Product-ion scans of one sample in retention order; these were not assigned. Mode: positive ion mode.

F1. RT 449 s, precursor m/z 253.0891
mass	195.0364	59.0642	116.9689	253.0894
Abundance	100	38	34	8

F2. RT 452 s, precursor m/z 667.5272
mass	638.6055	667.5217	311.2946	283.2635	313.2735	634.5426	339.2891	617.5142	615.4967	599.5020	361.2728
Abundance	100	53	20	18	12	11	5	5	4	4	3

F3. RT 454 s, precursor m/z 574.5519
mass	339.2900	311.2579	574.5595	262.2529	539.4944
Abundance	100	21	19	9	5

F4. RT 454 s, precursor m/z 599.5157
mass	575.5023	599.5161	593.5128	313.2740	339.2901	337.2744	311.2588	564.5102	574.5644	262.2541	340.2923	300.2616	299.2600	501.4713	593.5613	557.5432	245.2258	539.5035
Abundance	100	66	55	55	42	24	14	13	10	8	4	4	4	4	4	3	3	3

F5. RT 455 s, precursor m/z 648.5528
mass	616.4963	639.4985	639.6028	616.1753	630.6128	283.2623	311.2956
Abundance	100	33	32	8	5	4	4

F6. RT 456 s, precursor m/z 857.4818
mass	857.4824	195.0366	822.6367	802.6307	681.5806	184.0744	116.9684
Abundance	100	58	20	7	5	2	2

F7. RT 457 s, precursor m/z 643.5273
mass	643.5232	601.5192	339.2901	337.2745	287.2368	619.5297	636.5576	625.5172	269.2255	361.2748	313.2718	265.2524	263.2380	203.1800
Abundance	100	47	45	33	7	5	4	3	3	2	2	2	2	2

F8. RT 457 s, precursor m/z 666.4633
mass	495.2665	439.2038	551.3287	383.1414	607.3925	610.4001	327.0786	663.4542	554.3376	497.2709	498.2749	609.3951	553.3336
Abundance	100	47	44	20	19	10	9	8	6	4	4	4	4

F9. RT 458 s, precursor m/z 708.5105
mass	708.5101	686.4391	686.5703	663.4547	339.2892	669.5436	387.2893	607.3878	685.4365	651.5335	551.3303	495.2647	313.2530	337.2752	389.3053	295.2424	439.2024
Abundance	100	80	70	51	42	41	29	27	20	19	15	11	9	6	4	4	3

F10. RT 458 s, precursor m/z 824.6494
mass	824.6400	746.6059	184.0732	605.5483	765.5388	683.5966
Abundance	100	77	28	4	3	3

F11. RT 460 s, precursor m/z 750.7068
mass	726.5441	184.0731	750.7083	705.5614	685.4387	185.0766	704.5583	683.4975	387.2900	186.0778	641.5059	313.2752	564.5405	361.2716	563.5397	392.2934	314.2755	390.2723
Abundance	100	73	41	29	27	19	14	13	10	8	7	6	6	6	5	5	4	3

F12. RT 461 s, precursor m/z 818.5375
mass	772.6200	818.5395	760.5824	184.0732	631.5616
Abundance	100	33	19	18	4

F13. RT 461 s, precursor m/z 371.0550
mass	195.0364	371.0533	329.0066	116.9670	310.9957	184.8558	268.9486	161.0289	252.9576	159.0143	353.0429	152.9866	192.9017
Abundance	100	74	18	13	10	7	6	4	4	3	3	3	3

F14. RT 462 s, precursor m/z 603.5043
mass	563.5034	598.5412	339.2895	299.2584	562.5571	313.2745	325.2747	580.5353	264.2687	581.5140	580.5712	311.2607	327.2866
Abundance	100	33	31	29	24	17	15	6	6	5	5	4	3

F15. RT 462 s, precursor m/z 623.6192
mass	603.5196	563.5009	598.5386	623.6161	299.2596	339.2878	313.2738	325.2744	562.5735	562.5477
Abundance	100	25	11	7	7	6	5	5	4	3

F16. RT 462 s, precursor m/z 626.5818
mass	603.5101	626.5908	563.5055	623.6129	262.2519	339.2885	562.5569	299.2561	602.5234	313.2758	598.5375	598.5598	264.2679	280.2625	59.0627
Abundance	100	38	24	13	12	9	8	7	6	5	5	3	3	3	3

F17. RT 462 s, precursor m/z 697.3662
mass	691.5309	669.5424	603.5178	626.5887	623.6194	563.4997	313.2584	697.3644	339.2905	598.5411	262.2442	669.5064	651.5320	576.5224	562.5521	626.5587	691.4628
Abundance	100	73	48	27	14	14	12	9	8	7	6	5	5	5	5	4	3

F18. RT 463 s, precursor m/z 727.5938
mass	691.5239	669.5450	626.5891	603.5223	697.3651	697.4803	603.4854	623.6158	563.5037	313.2640	691.4733	623.6333	59.0611	697.5309	651.5383	388.2997	598.5181	697.5589
Abundance	100	92	36	29	23	16	14	14	10	9	7	5	5	5	4	4	4	3

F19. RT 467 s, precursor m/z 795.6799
mass	787.6700	184.0736	389.3051	390.3079	654.5885
Abundance	100	59	5	5	3

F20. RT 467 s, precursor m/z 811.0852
mass	806.5974	751.5773	627.5861	184.0732	617.1777	792.6705	665.5855	415.3201	630.6159	669.5792	748.6206	795.6124	616.1733	264.2683	392.2921	626.5859
Abundance	100	43	25	23	22	13	11	8	7	6	6	6	6	4	4	3

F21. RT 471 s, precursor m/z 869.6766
mass	790.6326	184.0733	793.6745	811.6025	59.0638
Abundance	100	14	6	4	3

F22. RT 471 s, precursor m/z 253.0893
mass	195.0365	59.0639	116.9690	253.0896	134.9790
Abundance	100	39	35	9	3

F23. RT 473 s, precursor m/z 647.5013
mass	591.4951	385.2751	642.5226	647.4985	625.5201
Abundance	100	55	41	36	5

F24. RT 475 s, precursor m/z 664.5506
mass	650.5214	633.4859	615.5346	577.5197	353.3058	339.2907	647.5486	337.2742	313.2726	633.5500	629.5475	608.3951	552.3292	496.2773
Abundance	100	48	20	18	11	9	9	9	8	8	6	6	5	3

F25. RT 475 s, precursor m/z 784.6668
mass	184.0730	764.5992	650.5206	766.6564	725.5110	633.4833	664.5782	664.4594	604.6008	643.5909	764.5226	577.5160	264.2687	309.2788	601.5154	615.5353	579.5356	623.4990
Abundance	100	76	36	26	18	17	16	15	13	10	10	10	9	9	9	9	8	8

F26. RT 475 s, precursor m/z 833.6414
mass	816.6495	827.6989	773.5047	649.5144	184.0729	774.5925	238.9996	650.5187	633.5772	827.6387	774.5090	612.6111	472.3585	650.5842	656.1675	775.6189	617.5123	827.5236
Abundance	100	51	25	24	12	12	11	10	9	7	6	6	6	4	4	4	4	4

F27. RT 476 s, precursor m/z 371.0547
mass	195.0356	371.0546	237.0825	329.0071	116.9681	310.9957	268.9487	353.0437	184.8562
Abundance	100	58	18	13	10	8	5	4	3

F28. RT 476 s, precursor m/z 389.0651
mass	195.0363	371.0546	116.9688	389.0643	329.0088
Abundance	100	26	12	6	3

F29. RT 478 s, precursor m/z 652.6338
mass	644.5302	379.2847	652.6292	575.5021	355.2846	381.3007	617.5134	387.2892	353.2690	627.5388	547.4727	59.0633	407.3152	263.2367
Abundance	100	28	22	20	20	14	13	11	9	7	6	4	4	3

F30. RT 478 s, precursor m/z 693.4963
mass	633.4752	653.5509	662.5724	341.3057	321.2103	645.5460	627.5325	339.2228	652.5493	339.2908	377.2373	361.2737	653.6317	295.1945	287.2390	313.2723	389.3031	313.2053
Abundance	100	100	72	50	42	35	31	18	17	17	13	12	10	9	8	7	7	7

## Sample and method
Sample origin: Rattus norvegicus
Preparation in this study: Lipid extraction from supraspinatus muscle.
Sample: time: 30 days after surgery; material: supraspinatus muscle; health: rotator cuff tear; setting: left shoulder
Dataset: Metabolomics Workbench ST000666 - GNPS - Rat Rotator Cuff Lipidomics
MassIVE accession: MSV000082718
